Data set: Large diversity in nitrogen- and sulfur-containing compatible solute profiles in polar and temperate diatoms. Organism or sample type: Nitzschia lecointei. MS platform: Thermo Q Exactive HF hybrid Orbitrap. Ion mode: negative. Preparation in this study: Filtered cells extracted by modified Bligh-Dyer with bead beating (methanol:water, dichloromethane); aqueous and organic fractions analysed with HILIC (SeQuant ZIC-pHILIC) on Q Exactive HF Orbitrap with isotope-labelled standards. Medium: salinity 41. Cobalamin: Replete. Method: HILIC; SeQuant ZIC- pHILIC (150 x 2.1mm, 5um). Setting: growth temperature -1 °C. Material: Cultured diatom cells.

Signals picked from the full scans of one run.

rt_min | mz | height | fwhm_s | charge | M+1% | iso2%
17.38 | 60.869 | 5.8e5 | 20 | - | - | -
17.38 | 61.017 | 5.4e5 | 5 | - | - | -
17.38 | 227.425 | 2.0e5 | 50 | - | - | -
17.39 | 61.036 | 3.0e5 | 10 | - | - | -
17.39 | 337.907 | 1.2e5 | 4 | - | - | -
17.41 | 60.978 | 2.2e5 | 28 | - | - | -
17.43 | 114.935 | 1.6e5 | 53 | - | - | -
17.43 | 88.003 | 1.3e5 | 14 | - | - | -
17.44 | 146.071 | 2.3e5 | 6 | - | - | -
17.44 | 141.000 | 1.5e5 | 15 | - | - | -
17.44 | 176.932 | 1.4e5 | 23 | - | - | -
17.44 | 133.040 | 1.1e5 | 4 | - | - | -
17.44 | 206.163 | 1.0e5 | 18 | - | - | -
17.46 | 107.024 | 4.1e5 | 7 | - | - | -
17.46 | 213.074 | 2.2e5 | 8 | - | - | -
17.46 | 202.073 | 1.7e5 | 8 | - | - | -
17.46 | 60.974 | 1.4e5 | 7 | - | - | -
17.46 | 140.046 | 1.3e5 | 6 | - | - | -
17.46 | 110.024 | 8.9e4 | 8 | - | - | -
17.47 | 60.979 | 2.8e5 | 6 | - | - | -
17.47 | 61.005 | 2.6e5 | 23 | - | - | -
17.47 | 61.010 | 1.3e5 | 7 | - | - | -
17.47 | 61.008 | 1.3e5 | 13 | - | - | -
17.47 | 117.018 | 1.2e5 | 6 | - | - | -
17.47 | 191.975 | 9.9e4 | 9 | - | - | -
17.49 | 94.029 | 1.6e5 | 13 | - | - | -
17.49 | 165.040 | 1.3e5 | 5 | - | - | -
17.49 | 137.940 | 1.2e5 | 25 | - | - | -
17.50 | 228.070 | 1.0e5 | 8 | - | - | -
17.50 | 159.030 | 9.8e4 | 12 | - | - | -
17.50 | 230.967 | 9.0e4 | 19 | - | - | -
17.52 | 60.957 | 3.5e5 | 60 | - | - | -
17.53 | 61.017 | 3.3e5 | 28 | - | - | -
17.55 | 95.979 | 1.2e5 | 9 | - | - | -
17.55 | 256.947 | 1.1e5 | 35 | - | - | -
17.58 | 238.949 | 1.8e5 | 94 | - | - | -
17.61 | 206.163 | 1.2e5 | 10 | - | - | -
17.63 | 134.035 | 7.5e5 | 8 | - | - | -
17.63 | 107.024 | 7.4e5 | 5 | - | - | -
17.63 | 131.035 | 7.0e5 | 7 | - | - | -
17.63 | 124.051 | 5.2e5 | 9 | - | - | -
17.63 | 108.019 | 5.1e5 | 7 | - | - | -
17.63 | 97.040 | 4.2e5 | 8 | - | - | -
17.63 | 93.008 | 3.9e5 | 7 | - | - | -
17.63 | 187.062 | 3.4e5 | 9 | - | - | -
17.63 | 133.040 | 2.9e5 | 6 | - | - | -
17.63 | 202.073 | 2.5e5 | 9 | - | - | -
17.63 | 190.073 | 2.4e5 | 8 | - | - | -
17.63 | 172.062 | 2.3e5 | 17 | - | - | -
17.63 | 144.056 | 2.3e5 | 13 | - | - | -
17.63 | 116.024 | 2.3e5 | 4 | - | - | -
17.63 | 146.035 | 2.2e5 | 6 | - | - | -
17.63 | 173.046 | 2.1e5 | 17 | - | - | -
17.63 | 173.083 | 2.0e5 | 8 | - | - | -
17.63 | 96.056 | 2.0e5 | 6 | - | - | -
17.63 | 135.055 | 1.9e5 | 8 | - | - | -
17.63 | 134.071 | 1.9e5 | 12 | - | - | -
17.63 | 152.046 | 1.9e5 | 18 | - | - | -
17.63 | 123.019 | 1.8e5 | 24 | - | - | -
17.63 | 166.061 | 1.8e5 | 7 | - | - | -
17.63 | 100.039 | 1.8e5 | 25 | - | - | -
17.63 | 216.089 | 1.7e5 | 7 | - | - | -
17.63 | 72.992 | 1.7e5 | 38 | - | - | -
17.63 | 84.008 | 1.7e5 | 25 | - | - | -
17.63 | 112.039 | 1.7e5 | 12 | - | - | -
17.63 | 184.062 | 1.5e5 | 7 | - | - | -
17.64 | 60.974 | 1.8e5 | 43 | - | - | -
17.68 | 60.967 | 7.3e5 | 18 | - | - | -
17.68 | 146.071 | 1.9e5 | 20 | - | - | -
17.68 | 111.008 | 1.4e5 | 12 | - | - | -
17.68 | 272.924 | 1.2e5 | 24 | - | - | -
17.68 | 89.023 | 1.1e5 | 5 | - | - | -
17.69 | 61.115 | 5.0e5 | 21 | - | - | -
17.69 | 121.028 | 1.8e5 | 48 | - | - | -
17.71 | 60.977 | 2.2e5 | 16 | - | - | -
17.71 | 171.011 | 1.7e5 | 24 | - | - | -
17.77 | 60.967 | 5.7e5 | 4 | - | - | -
17.79 | 61.027 | 3.5e5 | 18 | - | - | -
17.79 | 214.080 | 2.7e5 | 19 | - | - | -
17.79 | 61.007 | 1.7e5 | 14 | - | - | -
17.80 | 122.035 | 5.7e5 | 9 | - | - | -
17.80 | 81.045 | 5.6e5 | 25 | - | - | -
17.80 | 164.046 | 1.7e5 | 8 | - | - | -
17.80 | 96.056 | 1.7e5 | 17 | - | - | -
17.80 | 116.024 | 1.7e5 | 9 | - | - | -
17.80 | 99.008 | 1.2e5 | 29 | - | - | -
17.80 | 150.030 | 1.1e5 | 7 | - | - | -
17.80 | 123.901 | 9.7e4 | 8 | - | - | -
17.82 | 118.040 | 4.0e5 | 9 | - | - | -
17.82 | 130.040 | 3.8e5 | 7 | - | - | -
17.82 | 179.057 | 9.9e4 | 6 | - | - | -
17.83 | 173.046 | 1.8e5 | 7 | - | - | -
17.83 | 166.054 | 1.5e5 | 36 | - | - | -
17.85 | 61.027 | 3.0e5 | 17 | - | - | -
17.85 | 160.051 | 2.0e5 | 31 | - | - | -
17.87 | 113.023 | 1.3e5 | 25 | - | - | -
17.87 | 192.972 | 1.2e5 | 19 | - | - | -
17.87 | 176.932 | 1.2e5 | 9 | - | - | -
17.88 | 72.008 | 1.2e5 | 16 | - | - | -
17.90 | 60.957 | 2.6e5 | 14 | - | - | -
17.90 | 228.070 | 1.2e5 | 10 | - | - | -
17.91 | 60.967 | 6.9e5 | 6 | - | - | -
17.91 | 143.107 | 1.8e5 | 29 | - | - | -
17.93 | 61.115 | 6.1e5 | 13 | - | - | -
17.93 | 213.074 | 2.2e5 | 8 | - | - | -
17.95 | 180.958 | 2.3e5 | 96 | - | - | -
17.96 | 87.019 | 1.4e5 | 32 | - | - | -
17.98 | 90.009 | 7.4e5 | 5 | - | - | -
17.98 | 65.997 | 7.2e5 | 6 | - | - | -
17.98 | 157.051 | 7.1e5 | 4 | - | - | -
17.98 | 107.024 | 7.0e5 | 4 | - | - | -
17.98 | 150.066 | 7.0e5 | 7 | - | - | -
17.98 | 121.051 | 7.0e5 | 8 | - | - | -
17.98 | 118.040 | 6.9e5 | 5 | - | - | -
17.98 | 110.035 | 6.8e5 | 4 | - | - | -
17.98 | 133.051 | 6.7e5 | 4 | - | - | -
17.98 | 95.024 | 6.7e5 | 5 | - | - | -
17.98 | 123.055 | 6.7e5 | 4 | - | - | -
17.98 | 171.067 | 6.7e5 | 5 | - | - | -
17.98 | 93.008 | 6.5e5 | 6 | - | - | -
17.98 | 162.067 | 6.0e5 | 6 | - | - | -
17.98 | 175.062 | 6.0e5 | 4 | - | - | -
17.98 | 159.067 | 5.8e5 | 7 | - | - | -
17.98 | 124.051 | 5.3e5 | 4 | - | - | -
17.98 | 121.040 | 5.2e5 | 5 | - | - | -
17.98 | 111.055 | 5.0e5 | 5 | - | - | -
17.98 | 125.035 | 4.6e5 | 4 | - | - | -
17.98 | 147.067 | 4.5e5 | 5 | - | - | -
17.98 | 189.078 | 4.4e5 | 4 | - | - | -
17.98 | 99.019 | 4.4e5 | 8 | - | - | -
17.98 | 149.046 | 4.3e5 | 6 | - | - | -
17.98 | 97.040 | 4.2e5 | 6 | - | - | -
17.98 | 138.066 | 4.0e5 | 5 | - | - | -
17.98 | 137.035 | 3.5e5 | 4 | - | - | -
17.98 | 190.073 | 3.5e5 | 5 | - | - | -
17.98 | 177.078 | 3.3e5 | 15 | - | - | -
17.98 | 172.062 | 3.2e5 | 12 | - | - | -
17.98 | 198.078 | 3.2e5 | 9 | - | - | -
17.98 | 187.062 | 3.2e5 | 4 | - | - | -
17.98 | 96.008 | 3.1e5 | 8 | - | - | -
17.98 | 111.019 | 3.1e5 | 7 | - | - | -
17.98 | 133.040 | 3.0e5 | 9 | - | - | -
17.98 | 134.071 | 2.9e5 | 8 | - | - | -
17.98 | 144.056 | 2.7e5 | 6 | - | - | -
17.98 | 214.081 | 2.4e5 | 10 | - | - | -
17.98 | 202.073 | 2.3e5 | 23 | - | - | -
17.98 | 135.055 | 2.3e5 | 9 | - | - | -
17.98 | 84.019 | 2.2e5 | 12 | - | - | -
17.98 | 146.035 | 2.1e5 | 14 | - | - | -
17.98 | 173.083 | 1.6e5 | 22 | - | - | -
17.98 | 165.078 | 1.5e5 | 8 | - | - | -
17.98 | 140.046 | 1.5e5 | 20 | - | - | -
17.98 | 84.008 | 1.4e5 | 12 | - | - | -
17.98 | 100.039 | 1.2e5 | 17 | - | - | -
17.98 | 191.093 | 1.0e5 | 10 | - | - | -
17.99 | 186.078 | 4.1e5 | 4 | - | - | -
17.99 | 119.024 | 2.1e5 | 7 | - | - | -
17.99 | 61.009 | 1.9e5 | 14 | - | - | -
17.99 | 101.060 | 1.3e5 | 23 | - | - | -
17.99 | 88.003 | 1.3e5 | 18 | - | - | -
18.02 | 110.024 | 1.2e5 | 26 | - | - | -
18.06 | 60.967 | 6.5e5 | 10 | - | - | -
18.10 | 145.097 | 5.9e5 | 29 | - | - | -
18.12 | 61.027 | 2.4e5 | 8 | - | - | -
18.12 | 137.940 | 1.4e5 | 25 | - | - | -
18.15 | 176.932 | 1.1e5 | 12 | - | - | -
18.15 | 102.055 | 1.0e5 | 10 | - | - | -
18.15 | 141.018 | 1.0e5 | 9 | - | - | -
18.16 | 337.907 | 1.2e5 | 6 | - | - | -
18.18 | 150.030 | 1.7e5 | 17 | - | - | -
18.18 | 73.028 | 1.6e5 | 21 | - | - | -
18.20 | 112.998 | 1.6e5 | 42 | - | - | -
18.20 | 99.008 | 1.0e5 | 15 | - | - | -
18.21 | 227.427 | 1.7e5 | 4 | - | - | -
18.21 | 72.008 | 1.2e5 | 14 | - | - | -
18.21 | 113.023 | 9.5e4 | 8 | - | - | -
18.23 | 192.972 | 8.8e4 | 11 | - | - | -
18.26 | 119.024 | 2.7e5 | 21 | - | - | -
18.26 | 133.040 | 2.3e5 | 17 | - | - | -
18.26 | 166.061 | 2.0e5 | 8 | - | - | -
18.27 | 108.056 | 1.7e5 | 17 | - | - | -
18.27 | 152.046 | 1.6e5 | 19 | - | - | -
18.31 | 176.932 | 1.2e5 | 8 | - | - | -
18.31 | 165.040 | 7.8e4 | 7 | - | - | -
18.32 | 84.008 | 1.2e5 | 12 | - | - | -
18.34 | 93.008 | 2.2e5 | 21 | - | - | -
18.34 | 188.954 | 1.4e5 | 39 | - | - | -
18.34 | 110.043 | 1.3e5 | 16 | - | - | -
18.35 | 206.952 | 1.9e5 | 57 | - | - | -
18.35 | 216.089 | 1.7e5 | 22 | - | - | -
18.37 | 137.940 | 1.0e5 | 10 | - | - | -
18.38 | 118.040 | 5.4e5 | 11 | - | - | -
18.38 | 171.067 | 4.2e5 | 11 | - | - | -
18.38 | 214.081 | 2.4e5 | 8 | - | - | -
18.38 | 146.071 | 2.1e5 | 7 | - | - | -
18.38 | 164.046 | 1.5e5 | 7 | - | - | -
18.38 | 127.050 | 1.5e5 | 11 | - | - | -
18.38 | 133.059 | 1.2e5 | 14 | - | - | -
18.38 | 185.083 | 1.1e5 | 13 | - | - | -
18.40 | 133.051 | 3.7e5 | 10 | - | - | -
